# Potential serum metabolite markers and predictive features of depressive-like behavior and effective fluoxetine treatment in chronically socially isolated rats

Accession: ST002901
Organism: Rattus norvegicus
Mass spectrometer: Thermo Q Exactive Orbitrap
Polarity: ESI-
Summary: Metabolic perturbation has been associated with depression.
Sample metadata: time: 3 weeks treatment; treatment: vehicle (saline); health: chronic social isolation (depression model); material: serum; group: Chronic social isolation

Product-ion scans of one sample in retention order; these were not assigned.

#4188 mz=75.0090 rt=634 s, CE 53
52.516 <5%>
58.168 <6%>
59.334 <6%>
61.413 <5%>
61.893 <5%>
65.364 <6%>
72.429 <7%>
75.009 <100%>

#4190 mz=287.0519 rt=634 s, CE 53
59.813 <12%>
64.218 <11%>
111.022 <100%>
113.768 <14%>

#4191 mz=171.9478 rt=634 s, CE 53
50.354 <64%>
51.547 <84%>
54.631 <82%>
62.620 <81%>
67.442 <88%>
152.207 <100%>

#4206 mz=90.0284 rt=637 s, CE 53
53.037 <3%>
54.331 <3%>
59.763 <4%>
61.877 <4%>
90.029 <100%>

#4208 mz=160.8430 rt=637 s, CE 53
59.014 <78%>
73.030 <100%>
85.030 <49%>
131.036 <39%>
160.844 <77%>

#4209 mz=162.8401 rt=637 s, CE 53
50.046 <32%>
71.511 <30%>
75.716 <36%>
88.585 <32%>
96.537 <32%>
100.407 <35%>
107.930 <33%>
108.424 <37%>
129.202 <35%>
162.841 <100%>

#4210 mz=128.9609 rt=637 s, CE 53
50.202 <65%>
73.164 <70%>
84.944 <100%>
88.574 <82%>
99.213 <84%>
109.683 <78%>
110.854 <80%>

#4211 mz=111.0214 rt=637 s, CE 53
61.222 <39%>
62.720 <43%>
64.894 <41%>
91.976 <74%>
111.021 <100%>

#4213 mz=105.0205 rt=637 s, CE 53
72.993 <41%>
75.009 <28%>
91.975 <44%>
105.021 <100%>

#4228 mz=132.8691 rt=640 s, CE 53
53.962 <9%>
72.963 <10%>
76.034 <9%>
100.980 <10%>
132.869 <100%>

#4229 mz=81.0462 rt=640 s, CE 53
51.589 <3%>
53.130 <3%>
53.346 <3%>
64.833 <3%>
73.132 <3%>
79.031 <5%>
81.046 <100%>

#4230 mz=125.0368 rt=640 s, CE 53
56.282 <7%>
60.244 <7%>
64.166 <7%>
81.046 <100%>
93.380 <10%>

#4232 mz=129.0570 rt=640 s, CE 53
63.475 <77%>
64.047 <88%>
71.403 <86%>
78.687 <85%>
84.943 <87%>
94.310 <100%>
97.346 <78%>
100.833 <86%>
106.956 <83%>

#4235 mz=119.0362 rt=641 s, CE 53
50.903 <42%>
56.421 <35%>
56.804 <37%>
59.014 <100%>
59.180 <39%>
59.365 <44%>
60.659 <39%>
64.750 <40%>
76.534 <46%>
79.487 <49%>

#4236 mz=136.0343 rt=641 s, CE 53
65.303 <47%>
71.493 <62%>
75.009 <48%>
76.012 <100%>
79.631 <49%>
91.976 <64%>

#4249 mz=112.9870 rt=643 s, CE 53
55.019 <22%>
68.996 <48%>
85.030 <100%>

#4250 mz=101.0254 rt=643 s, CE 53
59.014 <47%>
71.014 <48%>
73.030 <100%>
85.958 <45%>
101.025 <62%>

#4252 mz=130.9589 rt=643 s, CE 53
57.028 <64%>
85.067 <100%>
89.881 <60%>
125.907 <75%>

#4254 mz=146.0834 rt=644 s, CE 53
59.014 <100%>
91.976 <8%>
105.929 <6%>
122.121 <7%>
146.083 <17%>

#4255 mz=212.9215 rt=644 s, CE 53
66.461 <43%>
69.037 <54%>
71.354 <48%>
75.036 <53%>
91.974 <100%>

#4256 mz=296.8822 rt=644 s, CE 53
119.576 <59%>
120.449 <60%>
128.961 <100%>
140.483 <73%>
149.429 <60%>
206.079 <66%>
214.653 <66%>

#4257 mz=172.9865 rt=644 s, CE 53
68.886 <34%>
84.071 <36%>
89.025 <100%>
90.014 <39%>
128.857 <41%>
154.949 <42%>
157.099 <40%>

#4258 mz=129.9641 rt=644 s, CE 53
51.858 <89%>
52.840 <83%>
55.255 <71%>
57.277 <90%>
60.194 <78%>
76.451 <95%>
77.928 <85%>
80.349 <91%>
82.263 <100%>
83.757 <98%>
86.198 <89%>
89.441 <89%>
91.206 <87%>

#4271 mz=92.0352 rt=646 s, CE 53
55.864 <12%>
62.298 <12%>
64.404 <13%>
66.757 <12%>
79.971 <13%>
84.333 <12%>
92.035 <100%>

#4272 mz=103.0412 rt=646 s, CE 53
57.034 <40%>
59.014 <100%>
73.030 <52%>
91.977 <34%>
103.041 <93%>

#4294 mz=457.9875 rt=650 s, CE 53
51.437 <32%>
69.487 <36%>
91.973 <100%>
99.680 <34%>
128.960 <42%>
186.284 <49%>
452.044 <46%>

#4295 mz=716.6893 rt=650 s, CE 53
91.971 <23%>
91.976 <38%>
115.154 <15%>
128.961 <100%>
173.922 <17%>
198.173 <16%>
296.884 <32%>
380.844 <71%>
464.804 <54%>
481.007 <19%>
525.908 <17%>
548.768 <33%>
569.892 <16%>
601.213 <16%>

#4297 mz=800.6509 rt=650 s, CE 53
91.973 <40%>
112.029 <12%>
128.961 <100%>
207.165 <15%>
380.843 <42%>
464.806 <29%>
548.768 <24%>
632.732 <17%>

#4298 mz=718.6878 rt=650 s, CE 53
60.980 <18%>
126.005 <20%>
128.961 <100%>
180.087 <23%>
380.843 <27%>
382.843 <32%>
464.807 <30%>
466.804 <42%>
531.688 <24%>
550.769 <47%>
611.829 <22%>
711.796 <22%>

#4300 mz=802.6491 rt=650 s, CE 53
117.840 <23%>
126.056 <24%>
128.961 <100%>
150.182 <24%>
190.927 <24%>
247.878 <27%>
307.220 <25%>
640.812 <30%>

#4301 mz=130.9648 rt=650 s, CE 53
50.161 <41%>
51.680 <50%>
53.103 <56%>
91.974 <100%>
118.358 <49%>

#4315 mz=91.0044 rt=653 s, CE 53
79.155 <82%>
84.158 <100%>

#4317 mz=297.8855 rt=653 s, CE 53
57.907 <28%>
91.976 <100%>
107.457 <32%>
111.051 <30%>
120.689 <31%>

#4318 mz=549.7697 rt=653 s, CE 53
59.942 <36%>
91.975 <100%>
103.099 <42%>
122.125 <47%>
172.159 <38%>
174.828 <43%>
177.057 <39%>
188.927 <42%>
205.236 <48%>
328.995 <45%>

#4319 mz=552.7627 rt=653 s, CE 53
54.081 <63%>
95.027 <68%>
113.879 <87%>
221.043 <76%>
246.191 <100%>
262.196 <72%>
269.177 <84%>
427.894 <75%>

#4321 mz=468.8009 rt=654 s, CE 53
58.001 <48%>
81.039 <53%>
128.961 <100%>
317.381 <65%>

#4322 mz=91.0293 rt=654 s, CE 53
58.627 <43%>
60.937 <39%>
65.526 <40%>
82.189 <40%>
91.029 <100%>

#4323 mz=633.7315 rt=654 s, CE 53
91.974 <100%>
324.175 <53%>
492.085 <51%>
508.512 <53%>

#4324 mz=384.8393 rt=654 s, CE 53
79.422 <78%>
129.184 <98%>
151.503 <100%>
155.888 <87%>

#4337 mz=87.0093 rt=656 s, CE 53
56.010 <14%>
63.038 <16%>
87.009 <100%>

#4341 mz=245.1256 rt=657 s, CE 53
80.980 <41%>
112.089 <69%>
172.120 <51%>
174.038 <49%>
186.094 <55%>
245.124 <100%>

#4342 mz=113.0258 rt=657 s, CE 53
52.223 <26%>
54.767 <28%>
58.620 <28%>
68.996 <69%>
79.526 <33%>
85.030 <100%>
88.622 <34%>
90.618 <33%>
96.173 <34%>
105.311 <35%>
107.001 <36%>

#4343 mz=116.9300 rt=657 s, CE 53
63.738 <100%>

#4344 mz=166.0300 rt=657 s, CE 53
68.064 <7%>
79.958 <100%>
94.053 <6%>
124.009 <63%>
166.030 <16%>

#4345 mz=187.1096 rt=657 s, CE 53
86.005 <16%>
91.974 <23%>
145.099 <51%>
178.893 <19%>
187.110 <100%>

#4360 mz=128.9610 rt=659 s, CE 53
50.491 <59%>
57.292 <56%>
80.432 <66%>
81.554 <64%>
91.182 <71%>
119.036 <100%>

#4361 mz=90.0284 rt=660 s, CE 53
55.314 <5%>
56.221 <5%>
62.536 <5%>
65.171 <5%>
66.770 <6%>
70.052 <6%>
71.093 <6%>
90.029 <100%>

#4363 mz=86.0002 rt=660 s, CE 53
58.046 <32%>
71.648 <33%>
77.095 <31%>
84.474 <32%>
86.000 <100%>

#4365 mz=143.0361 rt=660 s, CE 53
66.785 <95%>
98.001 <100%>
98.992 <98%>

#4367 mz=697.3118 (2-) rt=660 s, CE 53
127.052 <51%>
133.302 <64%>
212.678 <57%>
284.755 <53%>
358.162 <59%>
697.305 <100%>
1150.997 <66%>

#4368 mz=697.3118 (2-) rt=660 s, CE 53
115.175 <32%>
116.394 <37%>
183.637 <40%>
257.018 <35%>
574.814 <43%>
697.318 <100%>
792.415 <48%>
869.548 <38%>
882.391 <48%>

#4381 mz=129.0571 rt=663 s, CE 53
54.717 <90%>
65.710 <91%>
74.669 <94%>
92.962 <100%>

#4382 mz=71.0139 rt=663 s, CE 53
60.774 <28%>
71.014 <100%>

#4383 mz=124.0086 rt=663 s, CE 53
79.958 <100%>
124.009 <40%>

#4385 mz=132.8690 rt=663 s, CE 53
57.086 <5%>
73.100 <6%>
121.953 <6%>
132.869 <100%>

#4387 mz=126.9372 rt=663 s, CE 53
83.154 <100%>

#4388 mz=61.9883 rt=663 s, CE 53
52.041 <1%>
61.988 <100%>

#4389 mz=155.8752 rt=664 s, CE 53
57.975 <100%>
96.063 <8%>
145.873 <7%>
155.875 <19%>

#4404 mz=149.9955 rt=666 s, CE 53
50.123 <28%>
55.624 <30%>
59.734 <29%>
119.425 <36%>
129.259 <38%>
147.756 <34%>
149.996 <100%>

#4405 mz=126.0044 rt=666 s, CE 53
81.954 <100%>
126.005 <44%>
